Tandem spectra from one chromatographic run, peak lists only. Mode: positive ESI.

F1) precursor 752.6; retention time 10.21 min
105.1 (26), 147.0 (23), 163.2 (31), 227.0 (49), 249.2 (23), 329.2 (25), 361.3 (100), 362.3 (29), 392.3 (33), 553.9 (25), 571.5 (25), 709.4 (35), 711.4 (24), 752.5 (29)

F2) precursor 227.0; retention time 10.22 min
151.0 (36), 166.1 (14), 167.1 (49), 182.1 (60), 183.1 (38), 184.1 (100), 195.1 (41), 196.1 (64), 197.8 (32), 198.5 (29), 204.0 (39), 207.1 (32), 209.1 (42), 225.1 (43)

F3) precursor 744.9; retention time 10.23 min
147.0 (32), 159.0 (31), 184.1 (32), 201.0 (100), 227.0 (49), 247.8 (43), 266.0 (48), 289.2 (29), 336.9 (56), 362.9 (44), 404.9 (41), 602.8 (33), 605.5 (31), 638.3 (30)

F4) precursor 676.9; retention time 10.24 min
130.0 (18), 135.0 (21), 201.0 (100), 227.0 (71), 231.1 (18), 243.9 (16), 266.0 (48), 267.0 (16), 271.0 (28), 336.9 (29), 407.0 (21), 480.8 (17), 519.3 (21), 559.9 (17)

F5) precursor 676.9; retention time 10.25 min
184.1 (27), 201.0 (100), 227.0 (98), 261.1 (30), 266.0 (30), 267.1 (30), 268.9 (28), 269.0 (28), 336.9 (96), 390.1 (27), 404.9 (26), 405.9 (31), 422.9 (31), 462.9 (24)

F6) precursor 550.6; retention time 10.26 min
208.9 (11), 218.9 (11), 230.9 (11), 281.0 (17), 294.3 (12), 313.2 (11), 322.9 (15), 340.4 (13), 433.4 (15), 464.3 (15), 480.8 (12), 492.8 (13), 547.3 (16), 550.6 (100)

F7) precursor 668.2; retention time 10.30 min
159.0 (47), 216.9 (26), 227.0 (100), 244.9 (28), 294.9 (36), 317.8 (27), 336.9 (26), 365.2 (28), 418.9 (27), 420.9 (28), 463.1 (26), 542.5 (26), 665.9 (36), 668.2 (33)

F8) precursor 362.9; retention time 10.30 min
91.0 (15), 137.1 (15), 150.1 (12), 151.1 (14), 159.0 (100), 205.0 (12), 227.0 (15), 259.1 (11), 308.3 (18), 318.4 (14), 345.2 (13), 360.4 (14), 361.1 (10), 363.2 (41)

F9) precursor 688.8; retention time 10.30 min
135.1 (43), 150.1 (100), 159.0 (44), 227.0 (82), 349.2 (41), 352.9 (55), 430.9 (64), 472.9 (46), 511.8 (38), 609.4 (39), 620.4 (42), 667.2 (62), 685.4 (41), 686.5 (37)

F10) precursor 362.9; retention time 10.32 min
91.0 (24), 135.1 (21), 159.0 (71), 161.1 (18), 178.0 (19), 213.1 (16), 227.0 (100), 230.1 (25), 240.1 (24), 242.1 (25), 300.9 (33), 303.2 (28), 346.1 (29), 363.2 (53)

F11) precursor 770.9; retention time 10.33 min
184.1 (28), 227.0 (100), 227.0 (13), 228.0 (13), 308.3 (13), 362.9 (48), 366.9 (13), 430.9 (28), 568.8 (15), 574.8 (12), 703.5 (41), 704.5 (48), 731.5 (12), 770.5 (12)

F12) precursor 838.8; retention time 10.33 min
227.0 (88), 242.9 (19), 294.9 (26), 299.9 (18), 362.9 (100), 386.9 (18), 430.9 (62), 432.9 (23), 480.8 (18), 498.9 (31), 500.9 (20), 519.9 (18), 653.6 (18), 703.5 (63)

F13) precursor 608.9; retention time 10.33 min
198.0 (12), 201.0 (100), 201.0 (11), 227.0 (24), 240.9 (10), 251.1 (10), 266.0 (19), 268.0 (13), 293.1 (10), 336.9 (14), 404.9 (10), 506.6 (10), 576.4 (11), 606.7 (11)

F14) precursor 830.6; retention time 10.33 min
147.1 (5), 150.1 (100), 151.1 (13), 159.0 (7), 184.1 (13), 227.0 (11), 269.0 (5), 352.9 (8), 353.9 (5), 356.0 (5), 362.9 (7), 404.9 (5), 420.9 (5), 694.8 (5)

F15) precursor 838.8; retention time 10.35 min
227.0 (90), 294.9 (14), 362.9 (66), 430.9 (100), 431.9 (14), 498.9 (18), 566.9 (18), 568.9 (16), 594.3 (14), 622.8 (15), 636.8 (14), 676.8 (14), 704.5 (14), 711.2 (14)

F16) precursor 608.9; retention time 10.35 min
130.0 (17), 135.0 (18), 159.0 (21), 173.0 (19), 201.0 (100), 202.0 (20), 266.0 (32), 268.9 (19), 271.0 (31), 294.9 (20), 330.9 (17), 336.9 (28), 549.4 (20), 605.4 (22)

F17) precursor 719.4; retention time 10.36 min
150.1 (16), 159.0 (30), 227.0 (47), 240.9 (21), 275.2 (19), 287.3 (18), 294.9 (16), 308.9 (20), 311.9 (17), 404.9 (16), 409.2 (17), 546.9 (17), 658.7 (15), 719.4 (100)

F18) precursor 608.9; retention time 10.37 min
159.0 (17), 172.1 (15), 201.0 (100), 202.0 (18), 203.0 (16), 227.0 (66), 266.0 (23), 268.9 (25), 271.0 (27), 272.9 (15), 336.9 (24), 342.2 (16), 393.2 (15), 409.9 (19)

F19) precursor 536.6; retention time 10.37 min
135.0 (24), 159.0 (32), 198.0 (18), 201.0 (15), 206.9 (15), 262.3 (13), 263.3 (13), 265.3 (12), 266.0 (12), 277.1 (13), 289.0 (14), 366.9 (14), 536.6 (100), 536.6 (93)

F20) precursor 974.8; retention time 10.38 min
227.0 (90), 266.0 (40), 312.0 (46), 362.9 (52), 430.9 (100), 498.9 (96), 524.3 (42), 566.9 (66), 593.8 (47), 634.9 (49), 770.9 (47), 811.3 (40), 827.8 (43), 913.4 (39)

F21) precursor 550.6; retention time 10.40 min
159.0 (17), 194.1 (18), 223.1 (26), 227.0 (18), 254.3 (21), 276.2 (23), 313.2 (21), 321.1 (18), 359.2 (23), 366.9 (18), 376.3 (18), 408.1 (18), 547.8 (24), 550.6 (100)

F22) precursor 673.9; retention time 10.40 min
135.0 (35), 159.0 (61), 201.0 (100), 227.0 (53), 266.0 (81), 269.0 (37), 276.9 (32), 336.9 (55), 337.0 (36), 341.2 (34), 342.9 (32), 362.9 (36), 580.8 (33), 642.8 (43)

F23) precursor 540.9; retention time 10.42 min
135.0 (17), 159.0 (19), 201.0 (100), 202.1 (15), 203.0 (16), 243.9 (15), 266.0 (19), 282.3 (16), 286.1 (19), 337.9 (16), 537.6 (16), 538.6 (21), 539.3 (17), 540.8 (18)

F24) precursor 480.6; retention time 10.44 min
163.1 (5), 171.0 (5), 198.0 (4), 219.1 (6), 230.9 (4), 243.3 (4), 260.5 (4), 284.3 (4), 292.2 (4), 308.9 (3), 347.2 (5), 417.4 (4), 421.2 (4), 480.6 (100)

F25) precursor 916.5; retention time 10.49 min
201.0 (54), 219.1 (35), 227.0 (100), 264.9 (40), 333.1 (43), 336.9 (33), 467.1 (35), 692.8 (42), 744.8 (39), 780.6 (44), 801.8 (41), 802.7 (34), 828.8 (37), 850.7 (47)

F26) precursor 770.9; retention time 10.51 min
159.0 (15), 161.0 (10), 184.1 (16), 227.0 (100), 294.9 (31), 327.9 (11), 336.9 (12), 362.9 (48), 363.9 (15), 364.9 (13), 430.9 (27), 442.3 (10), 731.5 (18), 736.4 (11)

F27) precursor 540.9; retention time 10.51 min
130.0 (10), 159.0 (16), 201.0 (53), 227.0 (14), 249.2 (12), 255.1 (10), 271.0 (44), 283.1 (10), 322.9 (12), 336.9 (33), 538.6 (10), 539.4 (10), 540.9 (10), 541.1 (100)

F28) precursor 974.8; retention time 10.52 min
159.0 (40), 227.0 (54), 245.1 (39), 310.1 (41), 362.9 (79), 430.9 (73), 431.9 (36), 498.9 (52), 514.9 (36), 566.9 (100), 634.9 (81), 702.9 (47), 766.3 (46), 925.7 (38)

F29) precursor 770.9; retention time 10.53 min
135.0 (10), 164.0 (11), 184.1 (17), 227.0 (100), 228.0 (13), 294.9 (15), 362.9 (74), 363.9 (9), 419.3 (10), 430.9 (12), 431.2 (10), 482.0 (10), 768.6 (13), 768.8 (10)

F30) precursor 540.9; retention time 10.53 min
130.0 (16), 135.0 (21), 159.0 (15), 201.0 (100), 222.0 (17), 227.0 (28), 259.2 (14), 315.2 (17), 432.3 (17), 507.3 (17), 537.6 (17), 538.6 (16), 538.6 (14), 541.1 (45)

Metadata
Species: Homo sapiens
MS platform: maXis
Preparation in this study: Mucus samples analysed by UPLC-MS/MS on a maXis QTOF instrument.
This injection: material: sinus mucus
Title: CF sinusitis samples
Repository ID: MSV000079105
